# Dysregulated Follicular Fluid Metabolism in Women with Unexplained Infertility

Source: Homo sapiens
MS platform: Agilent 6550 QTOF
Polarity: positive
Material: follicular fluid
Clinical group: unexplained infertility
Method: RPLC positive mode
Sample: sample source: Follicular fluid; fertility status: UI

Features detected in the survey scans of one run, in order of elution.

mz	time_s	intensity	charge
518.485	1256	3.0e2	-
120.049	1258	1.1e3	-
227.013	1258	5.6e2	-
170.020	1258	4.9e2	-
368.384	1258	3.8e2	-
189.031	1259	1.1e3	-
185.027	1259	5.9e2	-
214.012	1259	5.2e2	-
203.047	1259	5.2e2	-
155.081	1259	5.2e2	-
482.630	1259	4.4e2	-
145.033	1259	4.3e2	-
196.067	1259	4.3e2	-
418.655	1259	4.1e2	-
146.058	1260	9.3e2	-
186.998	1260	7.6e2	-
158.015	1260	6.5e2	-
170.046	1260	6.1e2	-
157.096	1260	5.4e2	-
128.556	1260	4.3e2	-
254.819	1260	3.7e2	-
142.083	1260	3.3e2	-
218.101	1260	3.0e2	-
175.144	1260	3.0e2	-
360.782	1260	2.7e2	-
125.068	1264	9.5e2	-
134.060	1264	5.0e2	-
197.114	1264	4.6e2	-
244.865	1264	4.6e2	-
328.953	1264	4.5e2	-
241.952	1264	4.0e2	-
259.052	1265	7.7e2	-
190.046	1265	4.5e2	-
297.237	1265	4.2e2	-
122.095	1265	3.8e2	-
293.206	1265	3.8e2	-
203.078	1265	3.6e2	-
204.885	1265	3.2e2	-
127.071	1267	9.6e2	-
216.966	1267	5.6e2	-
277.972	1267	5.0e2	-
227.077	1267	4.6e2	-
176.081	1267	3.8e2	-
269.207	1267	3.7e2	-
107.083	1270	8.9e2	-
340.352	1270	6.3e2	-
207.135	1270	5.5e2	-
129.067	1270	5.4e2	-
129.969	1270	4.9e2	-
167.076	1270	4.8e2	-
160.093	1270	4.4e2	-
166.083	1270	4.1e2	-
161.014	1270	3.6e2	-
158.071	1271	9.0e2	-
197.075	1271	4.7e2	-
385.340	1271	3.6e2	-
237.107	1271	3.2e2	-
120.088	1272	9.0e2	-
250.980	1272	4.6e2	-
286.930	1272	4.1e2	-
131.160	1272	3.7e2	-
255.154	1272	3.6e2	-
221.149	1272	3.5e2	-
195.061	1275	8.7e2	-
370.710	1275	5.6e2	-
195.002	1275	4.8e2	-
147.980	1275	4.8e2	-
188.087	1275	3.6e2	-
292.942	1275	3.4e2	-
187.000	1276	7.4e2	-
144.062	1276	6.5e2	-
201.001	1276	5.6e2	-
208.980	1276	5.5e2	-
165.016	1276	4.5e2	-
215.019	1276	4.1e2	-
312.769	1276	4.1e2	-
420.653	1276	3.6e2	-
368.082	1276	2.6e2	-
153.068	1277	9.3e2	-
300.961	1277	4.2e2	-
174.071	1280	6.6e2	-
100.531	1280	6.6e2	-
231.080	1280	5.1e2	-
131.983	1280	4.5e2	-
110.007	1280	4.2e2	-
142.083	1280	4.0e2	-
284.928	1280	3.6e2	-
242.869	1280	3.1e2	-
418.656	1280	3.0e2	-
251.196	1280	2.9e2	-
194.009	1283	6.2e2	-
150.053	1283	6.2e2	-
156.074	1283	6.0e2	-
252.797	1283	5.7e2	-
476.613	1283	4.6e2	-
128.105	1283	3.7e2	-
225.144	1283	3.5e2	-
189.123	1283	3.3e2	-
181.080	1284	9.0e2	-
267.073	1284	8.0e2	-
259.048	1284	6.7e2	-
173.020	1284	6.5e2	-
191.103	1284	5.4e2	-
149.130	1284	5.4e2	-
223.128	1284	5.1e2	-
281.089	1284	5.0e2	-
166.048	1284	4.6e2	-
177.123	1284	4.3e2	-
223.090	1284	4.0e2	-
261.126	1284	3.6e2	-
310.269	1284	2.9e2	-
256.968	1287	5.2e2	-
269.060	1287	3.6e2	-
258.038	1288	9.0e2	-
208.952	1288	6.6e2	-
135.967	1288	4.6e2	-
352.954	1288	3.7e2	-
146.089	1288	3.7e2	-
238.099	1288	3.6e2	-
203.048	1289	5.3e2	-
207.059	1289	5.0e2	-
198.044	1289	4.2e2	-
360.864	1289	4.0e2	-
128.959	1289	3.9e2	-
161.093	1289	3.8e2	-
237.108	1289	3.6e2	-
156.576	1289	3.5e2	-
140.986	1292	5.4e2	-
118.995	1292	5.3e2	-
300.827	1292	4.3e2	-
194.856	1292	3.5e2	-
235.092	1294	5.4e2	-
143.957	1294	4.8e2	-
132.899	1294	4.3e2	-
312.321	1294	4.3e2	-
167.139	1294	4.0e2	-
234.035	1294	2.8e2	-
259.054	1295	6.7e2	-
199.045	1295	5.6e2	-
134.058	1295	5.5e2	-
219.112	1295	5.3e2	-
334.944	1295	4.5e2	-
248.979	1295	4.2e2	-
248.030	1295	3.7e2	-
229.064	1299	6.6e2	-
169.119	1299	3.5e2	-
114.053	1300	7.8e2	-
255.156	1300	4.3e2	-
368.383	1300	3.6e2	-
273.142	1300	3.6e2	-
339.339	1300	3.4e2	-
240.080	1301	6.9e2	-
114.964	1301	5.4e2	-
131.048	1301	5.4e2	-
163.109	1301	5.1e2	-
206.099	1301	4.8e2	-
478.612	1301	3.3e2	-
172.014	1304	1.6e3	-
215.086	1304	7.3e2	-
201.100	1304	6.3e2	-
249.978	1304	3.7e2	-
154.129	1304	3.6e2	-
521.505	1304	3.4e2	-
304.821	1304	3.0e2	-
128.574	1305	7.2e2	-
129.068	1305	6.1e2	-
131.986	1305	5.0e2	-
103.953	1305	4.4e2	-
183.911	1305	4.3e2	-
313.211	1305	4.1e2	-
226.089	1305	2.9e2	-
143.079	1307	7.5e2	-
235.072	1307	6.3e2	-
182.064	1307	5.1e2	-
366.367	1307	4.6e2	-
133.062	1307	4.0e2	-
484.629	1307	3.7e2	-
518.485	1307	3.3e2	-
181.984	1307	2.7e2	-
267.079	1312	5.9e2	-
155.081	1312	4.8e2	-
102.011	1312	4.0e2	-
285.053	1312	3.8e2	-
117.993	1312	3.4e2	-
201.002	1313	6.1e2	-
101.021	1313	5.9e2	-
211.086	1313	4.5e2	-
190.044	1313	4.4e2	-
150.088	1313	4.4e2	-
135.011	1313	3.9e2	-
128.556	1313	3.8e2	-
145.998	1313	3.8e2	-
482.629	1313	3.5e2	-
146.058	1315	9.9e2	-
201.070	1315	8.8e2	-
188.064	1315	7.0e2	-
197.075	1315	5.5e2	-
186.019	1315	5.0e2	-
175.110	1315	5.0e2	-
197.115	1315	4.7e2	-
178.992	1315	4.3e2	-
198.119	1315	3.7e2	-
149.943	1315	3.5e2	-
310.758	1317	5.6e2	-
179.139	1317	4.8e2	-
214.071	1317	4.6e2	-
172.166	1322	4.8e2	-
243.102	1322	3.9e2	-
358.869	1322	3.2e2	-
192.015	1324	1.2e3	-
103.053	1324	5.1e2	-
173.090	1324	4.5e2	-
223.128	1324	4.0e2	-
368.081	1324	3.4e2	-
122.095	1324	3.4e2	-
225.108	1324	3.3e2	-
194.010	1325	5.6e2	-
219.113	1325	5.2e2	-
188.086	1325	4.8e2	-
184.984	1325	4.7e2	-
313.269	1325	3.7e2	-
418.657	1325	3.6e2	-
434.854	1327	4.3e2	-
134.069	1327	4.1e2	-
352.955	1327	4.0e2	-
214.012	1327	4.0e2	-
157.049	1331	9.5e2	-
136.038	1331	8.5e2	-
200.997	1331	7.5e2	-
201.103	1331	5.7e2	-
112.005	1331	5.4e2	-
178.104	1331	4.9e2	-
147.981	1331	3.9e2	-
241.952	1331	3.7e2	-
146.089	1333	6.3e2	-
163.069	1333	6.2e2	-
145.034	1333	4.9e2	-
207.134	1333	4.8e2	-
293.238	1333	3.6e2	-
269.059	1333	3.4e2	-
357.056	1333	3.3e2	-
238.097	1334	6.4e2	-
293.206	1334	4.8e2	-
476.614	1334	4.0e2	-
208.980	1334	3.8e2	-
205.118	1334	3.4e2	-
171.054	1335	7.2e2	-
235.128	1335	4.7e2	-
132.899	1335	3.9e2	-
259.052	1336	7.5e2	-
229.060	1336	5.4e2	-
237.062	1336	5.1e2	-
170.993	1336	4.4e2	-
101.018	1336	4.2e2	-
334.017	1336	3.8e2	-
177.124	1336	3.8e2	-
237.108	1336	3.7e2	-
160.093	1336	2.9e2	-
267.077	1339	6.3e2	-
204.885	1339	5.2e2	-
203.044	1339	5.1e2	-
250.977	1339	4.9e2	-
102.946	1339	4.7e2	-
215.019	1339	4.5e2	-
300.827	1339	3.9e2	-
164.034	1343	5.9e2	-
100.531	1343	5.2e2	-
275.005	1343	4.6e2	-
234.035	1343	3.5e2	-
148.068	1346	4.9e2	-
155.081	1346	4.3e2	-
184.067	1346	4.0e2	-
122.095	1346	3.5e2	-
205.081	1347	5.0e2	-
225.107	1347	4.5e2	-
277.973	1347	4.2e2	-
138.961	1347	4.2e2	-
103.052	1347	3.8e2	-
119.986	1347	3.6e2	-
149.130	1347	3.5e2	-
186.998	1348	8.2e2	-
164.047	1348	5.5e2	-
219.020	1348	5.2e2	-
256.816	1348	4.3e2	-
157.974	1348	4.1e2	-
255.155	1348	3.3e2	-
156.074	1350	9.6e2	-
183.098	1350	6.1e2	-
174.070	1350	5.5e2	-
211.087	1350	4.9e2	-
147.981	1350	4.3e2	-
241.952	1350	4.0e2	-
178.105	1350	3.9e2	-
131.160	1350	3.8e2	-
313.211	1350	3.6e2	-
231.049	1354	6.1e2	-
211.130	1354	4.6e2	-
242.067	1354	4.2e2	-
205.119	1354	4.1e2	-
420.653	1354	3.4e2	-
239.012	1357	6.8e2	-
117.990	1357	5.6e2	-
275.977	1359	3.0e2	-
205.038	1362	3.9e2	-
385.341	1362	3.7e2	-
127.110	1366	4.6e2	-
162.108	1366	3.1e2	-
114.063	1369	7.8e2	-
231.080	1369	5.1e2	-
170.021	1370	4.4e2	-
105.032	1370	4.1e2	-
183.069	1370	3.7e2	-
